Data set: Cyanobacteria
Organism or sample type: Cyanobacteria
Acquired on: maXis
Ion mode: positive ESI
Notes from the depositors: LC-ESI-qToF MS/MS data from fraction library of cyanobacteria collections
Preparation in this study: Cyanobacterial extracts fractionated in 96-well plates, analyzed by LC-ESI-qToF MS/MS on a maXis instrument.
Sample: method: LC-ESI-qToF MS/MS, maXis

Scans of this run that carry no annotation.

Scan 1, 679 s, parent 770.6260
msms = {128.004: 0.16, 158.963: 0.15, 187.066: 0.14, 213.011: 0.13, 215.073: 0.13, 226.951: 1.00, 227.952: 0.14, 265.964: 0.19, 281.300: 0.14, 282.155: 0.13, 295.185: 0.15, 311.290: 0.13, 327.168: 0.15, 362.928: 0.28, 430.917: 0.32, 478.128: 0.13, 498.899: 0.62, 566.885: 0.35, 634.877: 0.18, 638.536: 0.15, 687.969: 0.15, 702.852: 0.22}

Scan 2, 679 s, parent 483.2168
msms = {98.989: 0.05, 140.142: 0.05, 176.021: 0.05, 213.009: 0.04, 219.025: 0.06, 241.271: 0.05, 276.954: 0.05, 293.076: 0.05, 362.935: 0.05, 375.373: 0.05, 435.359: 0.05, 441.298: 0.27, 442.300: 0.15, 443.304: 0.08, 447.373: 0.05, 455.229: 0.05, 480.327: 0.05, 480.549: 0.20, 481.260: 1.00, 481.361: 0.08, 481.505: 0.09, 481.555: 0.24}

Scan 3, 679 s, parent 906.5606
msms = {158.963: 0.16, 197.977: 0.12, 226.952: 1.00, 271.127: 0.09, 294.944: 0.19, 355.082: 0.10, 362.933: 0.20, 363.927: 0.14, 430.919: 0.10, 441.306: 0.19, 443.326: 0.09, 455.314: 0.12, 469.325: 0.09, 470.323: 0.10, 494.568: 0.35, 498.910: 0.15, 568.888: 0.09, 634.875: 0.16, 702.856: 0.15, 903.565: 0.37, 904.486: 0.11, 904.570: 0.30}

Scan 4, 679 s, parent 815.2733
msms = {147.095: 0.25, 150.124: 0.30, 214.032: 0.31, 226.955: 1.00, 242.292: 0.29, 247.205: 0.26, 265.961: 0.25, 270.984: 0.32, 320.867: 0.28, 337.142: 0.30, 362.925: 0.26, 363.914: 0.27, 386.852: 0.26, 393.203: 0.28, 394.866: 0.25, 405.848: 0.32, 430.927: 0.25, 464.901: 0.31, 719.843: 0.29, 743.615: 0.26, 812.504: 0.36, 813.497: 0.36}

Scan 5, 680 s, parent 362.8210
msms = {90.979: 0.06, 129.014: 0.06, 129.990: 0.11, 143.085: 0.06, 158.964: 0.50, 190.122: 0.06, 226.951: 1.00, 227.211: 0.07, 227.959: 0.06, 252.879: 0.06, 253.129: 0.05, 280.880: 0.05, 294.949: 0.05, 304.232: 0.06, 305.163: 0.05, 315.246: 0.05, 316.233: 0.08, 318.864: 0.06, 360.166: 0.06, 361.103: 0.05, 361.151: 0.16, 361.238: 0.10}

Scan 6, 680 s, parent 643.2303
msms = {137.110: 0.19, 195.062: 0.27, 215.126: 0.24, 226.947: 0.23, 235.135: 0.37, 239.239: 0.19, 283.260: 0.49, 309.242: 0.33, 311.284: 0.19, 388.848: 0.20, 471.336: 0.21, 496.171: 0.20, 503.405: 0.25, 557.381: 0.34, 572.413: 0.22, 573.412: 0.28, 577.431: 0.19, 639.405: 1.00, 640.413: 0.77, 640.940: 0.24, 641.330: 0.20, 641.414: 0.43}

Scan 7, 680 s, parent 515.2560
msms = {140.146: 0.13, 158.961: 0.11, 175.952: 0.21, 193.120: 0.89, 194.123: 0.22, 199.119: 0.11, 226.952: 0.47, 237.111: 1.00, 238.160: 0.13, 243.945: 0.27, 268.293: 0.12, 350.179: 0.14, 379.930: 0.11, 401.351: 0.12, 449.178: 0.11, 477.390: 0.18, 478.420: 0.12, 496.415: 0.11, 512.293: 0.13, 512.501: 0.11, 513.294: 0.28, 513.414: 0.11}

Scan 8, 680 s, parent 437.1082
msms = {144.096: 0.47, 150.025: 0.54, 154.124: 0.44, 188.990: 0.66, 253.078: 0.48, 269.298: 0.49, 281.000: 0.47, 286.134: 0.63, 295.188: 0.46, 301.911: 0.70, 302.983: 0.48, 309.237: 0.56, 320.869: 0.52, 321.867: 0.43, 368.970: 0.65, 371.161: 1.00, 371.198: 0.44, 372.160: 0.62, 388.188: 0.47, 399.181: 0.47, 417.266: 0.43, 434.297: 0.41}

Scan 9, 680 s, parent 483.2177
msms = {183.138: 0.05, 226.954: 0.10, 229.096: 0.05, 254.279: 0.05, 287.158: 0.05, 342.268: 0.05, 405.295: 0.05, 409.380: 0.06, 419.316: 0.07, 436.415: 0.05, 438.263: 0.06, 441.190: 0.05, 441.297: 0.21, 442.299: 0.08, 443.385: 0.05, 447.381: 0.10, 448.398: 0.05, 449.393: 0.05, 480.547: 0.22, 481.263: 1.00, 481.549: 0.10, 483.219: 0.05}

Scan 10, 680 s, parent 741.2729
msms = {156.114: 0.25, 158.966: 0.63, 223.760: 0.28, 226.950: 1.00, 228.085: 0.26, 321.242: 0.25, 336.981: 0.27, 337.237: 0.35, 339.980: 0.27, 362.935: 0.37, 379.111: 0.25, 452.529: 0.27, 469.928: 0.58, 532.014: 0.29, 541.929: 0.28, 569.463: 0.28, 605.350: 0.27, 607.509: 0.31, 637.893: 0.25, 655.454: 0.75, 708.985: 0.26, 739.642: 0.40}

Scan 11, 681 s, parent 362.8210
msms = {109.117: 0.08, 119.086: 0.06, 158.964: 0.78, 158.998: 0.05, 159.968: 0.08, 226.952: 1.00, 227.024: 0.05, 227.948: 0.07, 263.128: 0.06, 281.002: 0.05, 294.934: 0.05, 297.022: 0.06, 297.239: 0.05, 305.152: 0.12, 360.200: 0.05, 360.319: 0.05, 361.079: 0.06, 361.115: 0.06, 361.149: 0.15, 361.230: 0.21, 361.317: 0.06}

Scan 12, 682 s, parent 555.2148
msms = {173.133: 0.17, 175.150: 0.15, 255.225: 0.16, 265.960: 0.16, 335.217: 0.18, 467.219: 0.14, 472.270: 0.15, 490.233: 0.14, 497.277: 0.14, 508.539: 0.69, 508.575: 0.27, 509.548: 0.16, 510.551: 0.17, 519.397: 1.00, 520.408: 0.25, 551.353: 0.23, 551.620: 0.30, 552.356: 0.46, 552.591: 0.18, 553.291: 0.20, 553.361: 0.24, 553.609: 0.28}

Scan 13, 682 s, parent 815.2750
msms = {150.127: 0.24, 151.126: 0.24, 220.074: 0.26, 226.951: 1.00, 268.945: 0.26, 269.072: 0.24, 271.168: 0.25, 311.128: 0.27, 365.178: 0.24, 401.939: 0.25, 430.932: 0.43, 469.921: 0.30, 472.927: 0.24, 521.893: 0.27, 523.584: 0.24, 536.358: 0.24, 546.736: 0.24, 567.904: 0.25, 611.495: 0.24, 654.508: 0.26, 811.617: 0.26, 812.041: 0.27}

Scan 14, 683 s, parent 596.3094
msms = {148.122: 0.30, 173.073: 0.26, 205.190: 0.46, 223.210: 0.35, 226.950: 0.70, 229.007: 0.27, 256.230: 0.33, 257.132: 0.28, 280.228: 0.35, 287.256: 1.00, 288.263: 0.37, 317.293: 0.32, 418.788: 0.27, 513.232: 0.27, 520.575: 0.26, 526.287: 0.29, 538.595: 0.46, 549.335: 0.27, 555.457: 0.27, 584.609: 0.33, 593.470: 0.64, 594.650: 0.32}

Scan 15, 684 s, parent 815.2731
msms = {133.087: 0.33, 135.005: 0.28, 150.128: 1.00, 160.208: 0.27, 193.080: 0.31, 226.955: 0.81, 265.961: 0.43, 372.897: 0.33, 388.847: 0.28, 401.270: 0.28, 418.338: 0.33, 419.324: 0.29, 442.877: 0.27, 474.870: 0.35, 494.570: 0.26, 498.913: 0.31, 511.297: 0.26, 529.029: 0.26, 536.567: 0.31, 787.915: 0.28, 812.764: 0.33, 813.635: 0.51}

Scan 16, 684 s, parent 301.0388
msms = {106.966: 0.82, 184.888: 0.70, 186.884: 0.80, 240.232: 1.00, 297.267: 0.78, 297.823: 0.84, 299.146: 0.60}

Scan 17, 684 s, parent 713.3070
msms = {106.984: 0.17, 121.097: 0.17, 158.967: 0.31, 165.024: 0.15, 226.950: 0.37, 242.949: 0.15, 265.257: 0.18, 269.063: 0.16, 306.896: 0.15, 309.110: 0.17, 317.124: 0.16, 354.965: 0.20, 361.193: 0.17, 430.929: 0.19, 485.804: 0.16, 574.440: 0.18, 581.070: 0.15, 605.925: 0.20, 608.396: 0.17, 627.411: 0.16, 711.428: 1.00, 711.581: 0.21}

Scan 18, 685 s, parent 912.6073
msms = {226.952: 0.29, 227.178: 0.08, 227.961: 0.08, 242.931: 0.16, 265.969: 0.08, 265.997: 0.08, 281.934: 0.08, 343.212: 0.07, 362.928: 0.07, 377.929: 0.08, 419.022: 0.08, 447.909: 0.08, 469.330: 0.10, 474.952: 0.08, 492.056: 0.08, 494.565: 1.00, 495.570: 0.54, 497.563: 0.11, 504.217: 0.08, 508.583: 0.11, 625.742: 0.08, 640.427: 0.08}

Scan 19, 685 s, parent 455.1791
msms = {141.130: 0.12, 198.246: 0.09, 227.246: 0.08, 251.103: 0.08, 252.877: 0.09, 278.174: 0.10, 319.219: 0.09, 319.926: 0.09, 320.856: 0.08, 385.180: 0.11, 387.263: 0.11, 401.210: 0.09, 409.121: 0.12, 413.128: 0.08, 413.268: 0.10, 452.274: 0.12, 452.477: 0.19, 452.516: 1.00, 453.206: 0.08, 453.274: 0.11, 453.396: 0.08, 453.521: 0.68}

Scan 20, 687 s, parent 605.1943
msms = {111.082: 0.11, 155.142: 0.12, 159.134: 0.15, 236.139: 0.11, 237.224: 0.16, 238.223: 0.27, 265.958: 0.13, 275.197: 0.11, 282.317: 0.12, 287.260: 0.37, 309.238: 0.97, 310.241: 0.40, 469.919: 0.11, 515.290: 0.11, 569.393: 1.00, 570.395: 0.44, 571.387: 0.52, 572.390: 0.21, 603.309: 0.11, 603.356: 0.12, 603.403: 0.16, 603.466: 0.15}

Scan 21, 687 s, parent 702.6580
msms = {90.976: 0.10, 158.965: 0.29, 212.155: 0.09, 216.926: 0.11, 226.951: 1.00, 233.115: 0.09, 235.137: 0.09, 252.874: 0.15, 265.957: 0.12, 293.136: 0.09, 320.862: 0.15, 362.920: 0.09, 364.311: 0.09, 401.934: 0.09, 430.914: 0.35, 431.915: 0.12, 498.901: 0.26, 500.268: 0.09, 566.891: 0.11, 698.989: 0.14, 699.436: 0.10, 699.564: 0.11}

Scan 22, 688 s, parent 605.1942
msms = {121.103: 0.14, 123.085: 0.15, 158.964: 0.20, 288.267: 0.24, 309.238: 1.00, 310.241: 0.40, 333.947: 0.35, 336.969: 0.21, 341.734: 0.18, 401.937: 0.23, 421.153: 0.42, 430.912: 0.18, 469.933: 0.28, 535.438: 0.28, 558.144: 0.14, 569.394: 0.85, 570.395: 0.31, 571.393: 0.38, 601.469: 0.18, 603.337: 0.25, 603.406: 0.24, 603.464: 0.17}

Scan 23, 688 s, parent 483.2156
msms = {125.115: 0.02, 135.120: 0.03, 159.875: 0.02, 210.108: 0.03, 227.202: 0.03, 228.213: 0.02, 249.179: 0.02, 265.965: 0.03, 295.126: 0.03, 308.326: 0.02, 413.263: 0.03, 417.166: 0.03, 441.299: 0.12, 442.296: 0.07, 447.381: 1.00, 448.384: 0.29, 449.388: 0.07, 480.512: 0.03, 480.552: 0.06, 481.262: 0.45, 481.522: 0.04, 481.537: 0.05}

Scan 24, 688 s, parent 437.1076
msms = {90.982: 0.72, 122.100: 0.58, 173.073: 0.51, 184.890: 1.00, 186.225: 0.79, 189.995: 0.67, 205.084: 0.53, 320.855: 0.59, 371.156: 0.96, 371.246: 0.67, 395.284: 0.47, 411.503: 0.49, 434.208: 0.59, 434.285: 0.61, 434.710: 0.64, 435.220: 0.70, 435.288: 0.36, 435.331: 0.51}

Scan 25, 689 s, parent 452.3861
msms = {165.019: 0.82, 184.900: 0.69, 228.231: 0.84, 242.285: 0.75, 252.874: 0.84, 254.288: 0.87, 282.309: 0.69, 315.156: 1.00, 315.188: 0.69, 319.271: 0.71, 339.846: 0.84, 351.131: 0.73, 362.347: 0.69, 365.167: 0.78, 385.951: 0.73, 413.275: 0.69, 437.353: 0.95, 449.245: 0.75, 449.354: 0.82, 450.290: 0.71, 450.359: 0.96, 450.493: 0.69}

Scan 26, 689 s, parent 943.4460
msms = {158.961: 0.10, 226.949: 0.23, 265.960: 0.11, 306.195: 0.08, 421.158: 0.09, 431.104: 0.08, 438.497: 0.08, 441.296: 0.09, 447.380: 1.00, 448.384: 0.32, 449.389: 0.09, 483.355: 0.69, 484.361: 0.30, 485.353: 0.26, 486.352: 0.16, 494.560: 0.41, 495.570: 0.11, 508.582: 0.08, 522.598: 0.47, 523.599: 0.19, 524.601: 0.12, 634.888: 0.11}

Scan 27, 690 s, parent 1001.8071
msms = {90.978: 0.07, 200.953: 0.06, 226.951: 0.24, 227.967: 0.07, 279.969: 0.07, 280.079: 0.06, 294.272: 0.06, 358.079: 0.07, 430.927: 0.08, 447.343: 0.06, 476.353: 0.07, 494.564: 1.00, 494.690: 0.06, 495.566: 0.31, 496.574: 0.08, 498.899: 0.06, 504.229: 0.06, 518.431: 0.06, 535.451: 0.11, 548.445: 0.06, 707.473: 0.06, 930.474: 0.07}

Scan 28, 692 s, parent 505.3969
msms = {102.093: 0.23, 111.042: 0.22, 129.987: 0.24, 151.969: 0.23, 192.024: 0.21, 256.260: 0.98, 256.307: 0.22, 270.308: 0.31, 280.125: 0.24, 284.294: 0.91, 312.325: 0.24, 371.065: 0.22, 371.160: 0.33, 388.845: 0.41, 437.230: 1.00, 438.237: 0.27, 441.301: 0.36, 458.302: 0.23, 487.254: 0.26, 489.418: 0.22, 494.419: 0.21, 503.283: 0.50}

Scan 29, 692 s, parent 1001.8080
msms = {226.952: 0.12, 252.871: 0.06, 256.960: 0.06, 300.990: 0.06, 318.191: 0.06, 379.919: 0.05, 388.854: 0.07, 430.909: 0.09, 450.290: 0.05, 494.564: 1.00, 495.564: 0.48, 496.574: 0.10, 498.894: 0.12, 508.577: 0.06, 522.590: 0.10, 524.834: 0.06, 606.883: 0.06, 702.863: 0.08, 839.534: 0.06, 901.779: 0.06, 924.812: 0.05, 945.759: 0.06}

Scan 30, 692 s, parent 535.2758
msms = {90.980: 0.24, 123.042: 0.22, 123.117: 0.23, 129.990: 0.35, 199.000: 0.23, 226.949: 0.50, 265.963: 1.00, 282.317: 0.31, 327.145: 0.22, 362.928: 0.31, 377.187: 0.27, 409.240: 0.23, 421.159: 0.27, 453.212: 0.27, 491.075: 0.25, 492.562: 0.32, 531.521: 0.25, 532.341: 0.27, 532.532: 0.66, 533.299: 0.23, 533.371: 0.40, 533.573: 0.79}

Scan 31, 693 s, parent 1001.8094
msms = {158.963: 0.11, 165.052: 0.06, 198.977: 0.08, 226.952: 0.18, 231.126: 0.09, 242.926: 0.07, 243.954: 0.08, 285.910: 0.07, 360.999: 0.06, 362.925: 0.07, 442.955: 0.07, 455.150: 0.07, 456.837: 0.10, 460.921: 0.06, 494.564: 1.00, 495.567: 0.35, 496.567: 0.12, 508.581: 0.07, 523.590: 0.06, 530.341: 0.07, 770.856: 0.06, 867.843: 0.06}

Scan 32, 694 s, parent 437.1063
msms = {95.084: 0.70, 115.073: 0.64, 198.975: 0.55, 219.183: 0.80, 232.906: 0.83, 233.927: 0.64, 244.975: 0.62, 254.879: 0.61, 265.964: 0.61, 295.215: 0.61, 320.863: 0.77, 324.825: 0.59, 325.858: 0.89, 331.149: 0.61, 358.327: 0.83, 368.949: 0.80, 371.160: 0.77, 380.206: 0.53, 418.382: 0.86, 422.442: 0.56, 434.289: 1.00, 435.303: 0.92}

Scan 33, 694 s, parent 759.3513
msms = {185.076: 0.21, 226.951: 0.56, 251.172: 0.21, 265.964: 0.26, 270.975: 0.22, 339.234: 0.21, 412.137: 0.27, 441.253: 0.24, 441.286: 0.22, 486.961: 0.28, 494.553: 0.61, 522.599: 0.22, 535.321: 0.26, 536.338: 0.41, 647.446: 1.00, 648.436: 0.47, 719.171: 0.22, 755.471: 0.24, 756.504: 0.26, 756.545: 0.29, 757.462: 0.38, 757.539: 0.33}

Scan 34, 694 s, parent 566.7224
msms = {129.988: 0.19, 158.964: 0.39, 159.966: 0.15, 183.070: 0.11, 208.096: 0.11, 217.082: 0.11, 226.951: 0.91, 254.281: 0.23, 265.965: 0.12, 282.321: 0.11, 283.313: 0.17, 294.944: 0.14, 309.239: 0.13, 362.926: 1.00, 363.932: 0.18, 379.303: 0.11, 430.913: 0.40, 459.240: 0.11, 510.553: 0.12, 535.445: 0.12, 563.314: 0.11, 564.610: 0.16}

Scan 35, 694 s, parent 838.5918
msms = {175.962: 0.07, 226.950: 1.00, 227.955: 0.13, 228.956: 0.07, 297.095: 0.06, 362.926: 0.28, 404.901: 0.07, 424.186: 0.06, 430.914: 0.14, 434.905: 0.06, 456.507: 0.06, 494.565: 0.09, 498.902: 0.07, 522.603: 0.09, 555.730: 0.06, 566.883: 0.30, 567.905: 0.06, 585.471: 0.06, 634.865: 0.08, 702.863: 0.11, 771.484: 0.10, 838.601: 0.07}

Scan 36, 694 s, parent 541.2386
msms = {122.097: 0.63, 129.988: 0.45, 158.813: 0.37, 159.141: 0.44, 265.963: 0.74, 277.209: 0.53, 307.104: 0.41, 336.926: 0.39, 393.364: 0.43, 401.269: 0.38, 401.939: 0.44, 426.226: 0.37, 435.171: 0.42, 455.266: 0.40, 483.279: 0.43, 494.525: 1.00, 508.566: 0.44, 521.476: 0.40, 525.455: 0.43, 538.481: 0.40, 539.389: 0.66, 539.477: 0.60}

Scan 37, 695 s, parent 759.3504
msms = {122.094: 0.18, 133.087: 0.16, 226.953: 0.29, 362.926: 0.20, 401.941: 0.16, 405.183: 0.26, 430.919: 0.27, 489.940: 0.17, 509.585: 0.17, 517.316: 0.37, 521.005: 0.19, 535.315: 0.36, 647.446: 1.00, 648.448: 0.38, 702.863: 0.20, 707.491: 0.21, 735.084: 0.22, 755.458: 0.63, 756.482: 0.25, 757.034: 0.22, 757.482: 0.27, 757.546: 0.20}

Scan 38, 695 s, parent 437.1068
msms = {158.964: 0.31, 177.107: 0.27, 184.891: 0.29, 206.095: 0.28, 214.262: 0.29, 216.930: 0.27, 261.128: 0.26, 277.176: 0.30, 286.305: 0.31, 318.288: 0.30, 320.862: 0.63, 340.255: 0.41, 371.163: 0.26, 372.174: 0.29, 376.330: 0.31, 405.499: 0.33, 417.212: 0.29, 433.257: 0.34, 434.285: 1.00, 434.430: 0.58, 435.228: 0.63, 435.296: 0.56}

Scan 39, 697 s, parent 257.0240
msms = {178.174: 0.64, 187.060: 0.79, 190.899: 1.00, 213.140: 0.71, 239.147: 0.76, 240.120: 0.67, 240.271: 0.76, 255.194: 0.79}

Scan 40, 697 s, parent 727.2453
msms = {226.953: 0.93, 236.113: 0.34, 245.151: 0.32, 253.148: 0.31, 261.138: 0.32, 280.890: 0.26, 283.233: 0.38, 287.141: 0.29, 300.971: 0.25, 344.157: 0.25, 366.935: 0.34, 430.921: 0.25, 582.915: 0.26, 593.834: 0.35, 640.948: 0.26, 658.378: 0.26, 685.438: 1.00, 686.442: 0.34, 687.443: 0.29, 723.504: 0.25, 725.025: 0.26, 725.466: 0.36}

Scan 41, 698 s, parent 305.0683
msms = {107.967: 0.75, 166.133: 1.00, 288.160: 0.78, 303.148: 0.96}

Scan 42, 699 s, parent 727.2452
msms = {178.168: 0.35, 191.070: 0.37, 200.957: 0.38, 204.171: 0.34, 226.952: 0.67, 247.212: 0.33, 252.872: 0.36, 322.313: 0.37, 385.305: 0.32, 419.223: 0.48, 433.294: 0.37, 444.270: 0.41, 453.287: 0.35, 469.327: 0.34, 521.288: 0.53, 522.595: 0.44, 596.071: 0.44, 685.431: 1.00, 702.609: 0.48, 724.414: 0.48, 724.644: 0.44, 725.689: 0.36}

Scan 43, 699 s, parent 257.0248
msms = {120.993: 0.83, 144.996: 0.85, 170.097: 0.98, 187.952: 0.77, 189.094: 0.83, 219.214: 0.72, 225.080: 1.00, 255.153: 0.77}

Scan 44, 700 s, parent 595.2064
msms = {226.953: 0.49, 254.288: 0.65, 257.118: 0.32, 267.160: 0.32, 325.931: 0.33, 355.228: 0.42, 375.209: 0.33, 395.072: 0.33, 430.907: 0.42, 447.349: 0.36, 517.359: 0.35, 525.286: 1.00, 526.288: 0.76, 527.400: 0.35, 562.886: 0.42, 576.671: 0.39, 591.314: 0.33, 591.396: 0.37, 591.433: 0.44, 592.380: 0.37, 592.468: 0.60, 593.463: 0.58}

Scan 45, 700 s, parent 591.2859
msms = {110.032: 0.21, 173.078: 0.34, 175.111: 0.23, 179.110: 0.23, 221.127: 0.24, 295.014: 0.21, 305.213: 0.21, 309.233: 0.25, 315.200: 0.22, 317.228: 0.24, 320.869: 0.22, 455.221: 0.23, 460.176: 0.25, 509.464: 0.28, 521.285: 0.29, 525.286: 1.00, 526.295: 0.34, 548.620: 0.22, 554.387: 0.23, 589.346: 0.46, 589.379: 0.41, 589.478: 0.31}

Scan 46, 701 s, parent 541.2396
msms = {158.961: 0.54, 226.951: 0.79, 252.195: 0.60, 265.964: 0.96, 266.961: 1.00, 268.952: 0.61, 270.981: 0.60, 327.193: 0.69, 336.955: 0.57, 337.847: 0.69, 404.926: 0.55, 423.445: 0.66, 471.398: 0.54, 503.399: 0.55, 505.413: 0.90, 525.369: 0.57, 538.458: 0.65, 538.569: 0.54, 538.602: 0.73, 539.275: 0.55, 539.312: 0.92, 541.246: 0.76}

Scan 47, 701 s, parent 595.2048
msms = {155.111: 0.92, 158.962: 0.56, 215.122: 0.59, 226.257: 0.62, 226.953: 0.93, 252.877: 0.81, 254.285: 1.00, 283.325: 0.55, 292.234: 0.54, 323.975: 0.69, 362.922: 0.73, 457.005: 0.55, 512.314: 0.58, 525.291: 0.79, 526.279: 1.00, 547.289: 0.55, 547.347: 0.80, 564.869: 0.65, 591.409: 0.54, 591.436: 0.93, 593.384: 0.68, 593.498: 0.95}

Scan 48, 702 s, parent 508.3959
msms = {158.964: 0.20, 227.970: 0.22, 233.107: 0.22, 256.264: 0.96, 257.272: 0.24, 265.966: 0.28, 284.295: 0.86, 302.983: 0.20, 327.348: 0.21, 354.391: 0.20, 410.411: 0.20, 437.232: 0.33, 441.296: 1.00, 442.296: 0.25, 467.161: 0.22, 469.327: 0.31, 505.346: 0.23, 505.411: 0.25, 505.548: 0.71, 506.425: 0.24, 506.558: 0.54, 506.812: 0.21}

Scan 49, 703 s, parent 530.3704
msms = {120.988: 0.17, 158.961: 0.18, 171.063: 0.21, 173.084: 0.20, 226.951: 1.00, 227.955: 0.18, 233.940: 0.20, 243.123: 0.17, 271.126: 0.17, 311.933: 0.18, 313.175: 0.22, 319.222: 0.18, 362.920: 0.17, 362.946: 0.22, 430.905: 0.18, 439.316: 0.17, 442.107: 0.17, 458.939: 0.16, 527.438: 0.18, 527.554: 0.22, 528.305: 0.18, 528.549: 0.41}

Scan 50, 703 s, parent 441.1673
msms = {75.047: 0.27, 133.090: 0.31, 158.961: 0.22, 173.073: 0.23, 226.951: 0.25, 271.150: 0.26, 315.104: 0.20, 327.179: 0.30, 371.160: 0.28, 372.164: 0.28, 384.382: 0.28, 393.270: 0.23, 399.192: 0.23, 401.940: 0.27, 435.932: 0.22, 438.247: 0.48, 438.501: 1.00, 439.235: 0.51, 439.277: 0.38, 439.344: 0.24, 439.498: 0.24}

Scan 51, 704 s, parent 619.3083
msms = {121.062: 0.04, 194.127: 0.02, 207.100: 0.13, 208.105: 0.04, 221.116: 0.02, 226.959: 0.02, 235.131: 1.00, 236.134: 0.14, 249.144: 0.02, 263.159: 0.02, 291.192: 0.14, 291.226: 0.03, 292.201: 0.03, 293.207: 0.07, 304.274: 0.05, 309.203: 0.02, 321.282: 0.02, 475.415: 0.04, 573.490: 0.03, 574.487: 0.02, 616.468: 0.02, 617.457: 0.02}

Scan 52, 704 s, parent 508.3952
msms = {140.012: 0.18, 242.280: 0.18, 252.161: 0.21, 256.262: 1.00, 257.272: 0.27, 261.129: 0.21, 270.323: 0.19, 283.259: 0.19, 284.294: 0.78, 298.312: 0.18, 320.187: 0.18, 327.140: 0.18, 331.192: 0.18, 424.172: 0.20, 424.245: 0.19, 437.236: 0.33, 441.296: 0.44, 442.303: 0.22, 471.097: 0.33, 476.776: 0.18, 505.550: 0.56, 506.553: 0.47}

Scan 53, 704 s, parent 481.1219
msms = {107.090: 0.48, 107.969: 0.51, 112.049: 0.52, 158.976: 0.58, 173.076: 0.56, 177.134: 0.46, 183.119: 0.56, 195.165: 0.41, 210.120: 0.55, 216.096: 0.48, 239.239: 0.41, 287.094: 0.49, 299.178: 0.46, 313.204: 0.46, 347.121: 0.41, 441.299: 1.00, 442.188: 0.44, 442.303: 0.84, 447.389: 0.59, 464.387: 0.44, 478.279: 0.41, 479.252: 0.43}

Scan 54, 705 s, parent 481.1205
msms = {110.098: 0.12, 127.147: 0.16, 173.076: 0.16, 229.231: 0.13, 257.270: 0.13, 317.117: 0.12, 344.267: 0.12, 346.986: 0.13, 364.863: 0.13, 435.292: 0.12, 438.140: 0.12, 441.295: 1.00, 441.358: 0.16, 442.215: 0.13, 442.293: 0.58, 443.304: 0.13, 447.383: 0.15, 448.237: 0.19, 474.293: 0.17, 477.331: 0.12, 479.248: 0.17, 479.319: 0.15}

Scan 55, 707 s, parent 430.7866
msms = {116.051: 0.03, 129.989: 0.03, 133.085: 0.03, 158.963: 0.19, 226.951: 1.00, 227.954: 0.06, 228.009: 0.03, 228.955: 0.05, 264.033: 0.03, 265.959: 0.03, 294.938: 0.03, 297.130: 0.03, 311.299: 0.05, 341.165: 0.03, 362.923: 0.07, 383.335: 0.03, 389.279: 0.03, 415.260: 0.03, 428.281: 0.04, 429.162: 0.08, 429.239: 0.05, 429.279: 0.05}

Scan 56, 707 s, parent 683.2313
msms = {151.134: 0.29, 162.011: 0.31, 165.088: 0.30, 226.954: 1.00, 264.270: 0.29, 281.226: 0.35, 307.203: 0.31, 311.297: 0.29, 329.176: 0.31, 362.931: 0.33, 398.286: 0.37, 440.243: 0.30, 469.363: 0.30, 480.829: 0.32, 495.328: 0.29, 601.265: 0.30, 612.132: 0.34, 613.336: 0.30, 680.490: 0.32, 680.738: 0.35, 681.293: 0.35, 681.371: 0.36}

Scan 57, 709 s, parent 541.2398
msms = {122.096: 0.41, 135.000: 0.22, 177.086: 0.24, 192.111: 0.23, 265.961: 0.23, 266.192: 0.26, 270.312: 0.25, 270.978: 0.28, 279.233: 0.25, 367.293: 0.25, 402.983: 0.32, 454.885: 0.27, 458.947: 0.23, 492.543: 0.23, 494.541: 0.28, 503.396: 0.26, 505.421: 1.00, 538.399: 0.23, 538.554: 0.37, 538.604: 0.68, 539.279: 0.35, 539.343: 0.32}

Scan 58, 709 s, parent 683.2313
msms = {155.069: 0.52, 158.965: 0.55, 165.014: 0.51, 215.134: 0.47, 226.951: 1.00, 244.142: 0.53, 297.284: 0.57, 339.217: 0.62, 359.098: 0.49, 440.949: 0.49, 441.292: 0.46, 502.824: 0.56, 547.297: 0.46, 614.342: 0.84, 635.142: 0.48, 649.409: 0.66, 662.738: 0.52, 663.447: 0.51, 667.521: 0.47, 679.404: 0.48, 680.527: 0.62, 681.567: 0.79}

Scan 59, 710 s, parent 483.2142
msms = {169.081: 0.06, 201.163: 0.05, 247.205: 0.04, 265.962: 0.05, 362.932: 0.06, 373.282: 0.06, 383.213: 0.06, 396.094: 0.05, 416.798: 0.05, 432.847: 0.04, 438.469: 0.05, 439.476: 0.04, 441.298: 0.21, 442.296: 0.17, 447.381: 0.91, 448.382: 0.27, 479.779: 0.04, 480.272: 0.05, 480.539: 0.09, 481.259: 1.00, 481.516: 0.06, 481.557: 0.08}

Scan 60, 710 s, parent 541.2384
msms = {134.995: 0.27, 226.954: 0.34, 252.879: 0.21, 265.958: 0.44, 270.981: 0.20, 271.055: 0.21, 271.973: 0.19, 337.848: 0.21, 402.947: 0.21, 407.028: 0.27, 458.943: 0.22, 473.203: 0.21, 492.551: 0.20, 505.420: 1.00, 506.424: 0.34, 507.315: 0.47, 507.424: 0.21, 507.795: 0.28, 508.548: 0.24, 538.579: 0.76, 538.619: 0.24, 539.311: 0.51}
